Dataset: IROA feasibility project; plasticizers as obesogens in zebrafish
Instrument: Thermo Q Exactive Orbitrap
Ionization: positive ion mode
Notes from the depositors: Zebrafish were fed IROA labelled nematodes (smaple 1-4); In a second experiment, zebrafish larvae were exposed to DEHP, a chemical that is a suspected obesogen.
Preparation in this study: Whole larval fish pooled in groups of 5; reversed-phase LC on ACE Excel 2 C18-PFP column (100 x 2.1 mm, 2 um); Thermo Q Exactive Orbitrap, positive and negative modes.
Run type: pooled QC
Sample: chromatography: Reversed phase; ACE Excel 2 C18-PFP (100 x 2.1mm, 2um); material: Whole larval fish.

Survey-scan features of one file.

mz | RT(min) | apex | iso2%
105.055 | 2.28 | 7.0e5 | -
101.523 | 2.28 | 5.4e5 | -
204.979 | 2.28 | 5.2e5 | 4
149.019 | 2.28 | 4.7e5 | -
142.038 | 2.28 | 4.7e5 | -
207.017 | 2.28 | 4.6e5 | -
124.028 | 2.28 | 3.1e5 | -
145.032 | 2.28 | 3.0e5 | -
133.535 | 2.28 | 2.5e5 | -
293.055 | 2.28 | 2.3e5 | -
122.538 | 2.28 | 2.3e5 | -
153.063 | 2.28 | 1.9e5 | -
161.012 | 2.28 | 1.5e5 | -
166.018 | 2.28 | 1.5e5 | -
265.059 | 2.28 | 1.4e5 | -
143.002 | 2.28 | 1.4e5 | -
202.039 | 2.28 | 1.3e5 | -
162.058 | 2.28 | 2.5e5 | -
111.030 | 2.28 | 1.4e5 | -
113.031 | 2.29 | 8.8e5 | -
86.060 | 2.31 | 1.9e5 | -
83.022 | 2.38 | 3.3e5 | -
199.082 | 2.41 | 1.4e5 | -
144.605 | 2.42 | 1.2e6 | -
175.119 | 2.42 | 3.4e5 | -
148.977 | 2.42 | 2.2e5 | -
145.107 | 2.42 | 1.5e5 | -
120.024 | 2.43 | 1.6e5 | -
191.055 | 2.43 | 1.7e5 | -
203.138 | 2.45 | 9.8e5 | -
186.113 | 2.45 | 3.3e5 | -
96.159 | 2.46 | 8.5e5 | -
164.147 | 2.46 | 1.6e5 | -
140.152 | 2.46 | 1.5e5 | -
175.022 | 2.46 | 1.5e5 | -
219.133 | 2.46 | 1.4e5 | -
83.060 | 2.47 | 9.9e5 | -
91.027 | 2.47 | 4.3e5 | -
170.057 | 2.47 | 1.4e5 | -
160.103 | 2.48 | 3.1e5 | -
